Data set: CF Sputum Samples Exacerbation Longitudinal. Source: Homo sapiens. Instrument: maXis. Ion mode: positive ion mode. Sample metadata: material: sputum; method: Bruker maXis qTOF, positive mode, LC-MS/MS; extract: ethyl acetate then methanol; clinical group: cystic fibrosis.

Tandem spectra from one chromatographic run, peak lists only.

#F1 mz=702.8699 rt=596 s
121.1024;9 147.1250;11 158.9649;27 175.1536;14 184.0784;35 185.0780;17 200.9575;16 226.9527;100 227.9643;11 242.9379;9 266.2805;13 337.2757;85 338.2766;33 339.2893;17 362.9267;25 364.2576;10 364.9296;9 698.9481;9.

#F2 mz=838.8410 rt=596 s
184.0768;35 208.0000;20 226.9552;74 294.9361;25 362.9313;100 430.9184;68 498.9057;25 508.2876;22 529.8513;20 566.8868;20 747.5052;25 748.4977;30 749.4832;23 770.5131;45 770.5718;35 778.5549;20 834.6188;24 835.6876;27.

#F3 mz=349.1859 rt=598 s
142.9522;51 216.0472;44 347.2495;42 349.1878;100.

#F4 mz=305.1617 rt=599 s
97.0625;22 197.0152;49 212.2418;85 213.2451;37 261.1404;100 263.1382;30 288.1748;23 292.0494;8.

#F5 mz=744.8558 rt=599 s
164.0048;27 184.0762;100 185.0765;17 200.9510;26 226.9536;75 265.9604;19 267.9737;17 268.9709;17 270.9902;17 336.9325;42 339.9782;18 472.9019;19 557.4547;17 601.5176;20 605.5448;29 606.5699;19 612.4913;19 705.4811;25.

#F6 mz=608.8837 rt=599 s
133.9770;9 135.0064;19 158.9656;9 173.1026;12 193.0878;11 200.9546;100 201.9641;19 202.9989;16 223.1071;12 226.9529;13 268.9976;14 270.9712;11 275.2055;10 336.9284;18 421.1696;9 522.8199;10 582.8532;11 584.7382;12.

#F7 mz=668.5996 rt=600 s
158.9670;92 190.9367;38 226.9540;100 228.9595;29 260.9153;34 264.9274;38 269.1805;27 283.1863;43 294.9441;31 362.9435;33 444.2810;33 463.2601;35 469.3325;34 530.7771;31 539.2565;32 601.2055;27 603.4230;37 668.5941;93.

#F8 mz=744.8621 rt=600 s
146.9817;17 158.9655;25 164.0108;15 167.9775;16 184.0767;100 200.9552;42 226.9560;37 265.9693;31 270.9791;33 336.9294;43 401.9525;21 404.9181;38 444.9021;15 467.5578;18 609.8246;16 666.8201;17 705.4916;19 706.4870;21.

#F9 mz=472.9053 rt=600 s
107.9683;17 135.0018;16 158.9579;16 197.9969;18 198.0837;24 198.9811;22 200.9545;100 224.8853;20 226.9562;16 227.9608;16 263.1672;19 269.9974;18 270.9767;19 291.1556;17 294.9509;17 313.1400;19 470.3376;20 471.3260;26.

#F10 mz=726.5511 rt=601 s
129.9919;54 135.0041;56 184.0732;70 200.9564;52 226.9504;71 305.2904;65 337.2783;100 338.2803;54 390.2822;48 434.9009;51 439.2267;49 478.9442;50 560.5352;48 585.5337;93 666.4872;88 679.4649;59 680.4734;60 723.5119;77.

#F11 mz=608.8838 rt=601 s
129.9895;16 132.9860;28 135.0008;15 158.9655;25 200.8608;18 200.9543;100 201.0555;13 202.9588;12 226.9484;38 286.3163;13 295.2073;12 310.9217;12 336.9322;35 340.0296;21 357.0754;15 398.8701;13 505.3082;12 546.3320;12.

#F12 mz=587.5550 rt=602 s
158.9921;16 200.9497;28 314.1410;28 314.9952;20 324.8553;26 336.9319;23 362.9321;19 384.8378;18 385.1814;19 402.9107;20 423.8982;19 433.2093;19 475.8351;24 499.4824;24 524.7831;19 585.3640;26 585.5277;25 587.5562;100.

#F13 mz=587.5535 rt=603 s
146.9778;12 223.0952;18 226.9654;22 228.9565;14 244.9833;13 314.0669;19 384.0612;13 404.9506;13 459.2892;17 501.3745;17 515.4514;17 529.4620;12 540.1673;14 543.2894;12 554.8733;17 584.3899;17 584.9019;13 587.5509;100.

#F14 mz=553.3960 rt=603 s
128.9570;43 185.0564;37 200.9539;34 232.9299;30 254.2877;39 268.3028;35 269.3045;30 270.2852;29 270.9892;30 283.1160;38 287.1285;32 313.1835;87 314.1859;80 315.2072;36 520.5789;32 550.6283;69 551.6439;100 553.3923;57.

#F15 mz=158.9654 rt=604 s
118.0643;29 121.0433;12 132.0718;10 145.0815;48 146.0846;100.

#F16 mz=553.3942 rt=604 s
123.0440;19 158.9675;22 164.0108;19 222.1153;23 226.9557;23 226.9853;20 244.2549;19 256.8900;21 313.1840;92 314.1947;20 371.8583;19 372.1385;19 422.8581;19 550.6330;81 551.3538;19 551.6342;100 551.8396;23 553.3882;22.

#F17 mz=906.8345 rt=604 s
226.9487;83 294.9496;33 362.9251;74 430.9149;100 435.0213;27 464.2372;25 498.9145;73 566.8914;44 577.2643;26 653.3369;29 718.8234;27 770.5527;26 771.5128;55 777.7387;30 814.5571;34 835.6630;36 837.5970;36 837.6783;34.

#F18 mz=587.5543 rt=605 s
140.1464;33 158.9695;44 189.0822;37 205.0513;39 216.9286;35 235.0983;34 270.9793;31 276.9283;32 319.0348;32 327.1479;30 453.3331;53 465.4730;30 478.4130;39 540.3199;37 555.8347;39 562.7960;34 585.3833;37 587.5507;100.

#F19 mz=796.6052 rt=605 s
135.0133;25 146.9818;37 158.9630;22 184.0746;100 195.0027;40 200.9539;23 226.9600;43 459.2529;26 607.5758;21 631.3859;21 735.5330;21 736.5482;31 737.5349;32 738.5458;37 793.5990;27 794.5258;33 794.6054;20 796.6083;51.

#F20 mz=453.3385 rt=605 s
183.0557;9 187.0377;100 188.0397;16 189.0166;12 209.0634;8 230.9272;8 240.1603;8 247.0623;12 250.1847;9 284.2960;10 301.8887;11 320.1163;7 383.1413;11 390.2641;9 399.8127;7 413.2630;8.

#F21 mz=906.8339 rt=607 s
150.1263;26 158.9640;51 294.9372;41 301.2079;26 337.3047;34 362.9315;50 367.0422;28 430.9174;100 434.8968;28 459.8908;25 498.9065;63 566.8931;38 634.8640;32 634.9073;30 702.8681;25 709.4896;26 777.7775;25 791.7321;26.

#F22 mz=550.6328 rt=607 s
109.1045;40 135.0041;29 158.9672;28 202.9251;27 212.1219;32 230.9272;27 234.1350;28 298.9158;31 308.9211;27 310.9006;28 313.1898;31 327.1407;34 345.1277;53 404.2021;30 481.2554;29 522.8290;36 548.6071;35 550.6312;100.

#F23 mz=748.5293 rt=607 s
146.0046;63 159.0884;38 164.0108;92 184.0744;100 216.9198;37 226.9606;85 270.9801;40 337.2864;36 359.2599;47 360.2641;39 390.2758;40 547.3000;36 565.2963;36 584.5824;38 611.5494;42 705.4674;45 711.3812;45 748.5319;99.

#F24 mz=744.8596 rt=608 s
164.0143;19 184.0749;100 198.9528;19 200.9547;45 226.9503;39 233.1828;17 265.9575;23 268.9435;18 270.9822;34 336.9314;54 387.2465;18 402.9387;17 446.9109;18 514.8822;18 605.6053;19 683.6843;20 686.4451;18 705.4705;19.

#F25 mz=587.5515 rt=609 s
107.9683;25 159.9733;18 200.9565;16 226.9603;38 244.9771;16 245.1204;19 256.0550;16 270.9990;24 301.8852;18 315.1942;20 386.8784;16 453.2060;26 480.8451;17 531.4697;18 551.8396;22 554.8967;20 571.5215;18 587.5536;100.

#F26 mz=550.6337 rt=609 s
158.9683;16 226.9565;17 230.9272;15 271.1006;17 275.1329;17 286.3096;14 298.9084;18 313.1865;21 412.3209;14 413.2611;14 415.9944;13 490.8599;15 492.5722;13 540.7919;14 548.3753;13 548.6107;18 548.6418;26 550.6339;100.

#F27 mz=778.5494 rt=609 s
149.1306;30 164.0097;84 173.1419;30 184.0747;100 185.0750;36 226.9469;73 352.9079;45 365.3018;37 370.8918;31 387.2873;31 430.9188;31 437.1658;32 573.7838;34 595.4804;41 616.7952;43 637.5618;60 660.9742;32 778.5538;54.

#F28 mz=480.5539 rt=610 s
140.9604;14 158.9604;37 162.9396;13 193.0823;21 243.2948;14 267.0720;15 278.0754;24 301.8922;16 314.8751;20 322.8783;12 333.1797;16 343.2151;15 417.2574;15 418.2299;16 435.1957;18 478.3695;16 478.5436;12 480.5501;100.

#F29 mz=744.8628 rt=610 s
91.9800;34 164.0110;60 184.0759;100 200.9572;51 226.9546;92 266.9647;38 268.9617;35 269.9974;31 283.2701;29 336.9349;51 336.9467;81 362.9263;50 409.1989;29 434.9051;40 436.8788;34 705.3977;39 705.4887;54 742.5750;29.

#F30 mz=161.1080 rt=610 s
119.0698;5 120.0796;28 121.0849;35 130.0690;20 131.0639;13 133.0755;20 135.1128;13 144.0394;23 145.0773;17 146.0835;100 147.0996;13.
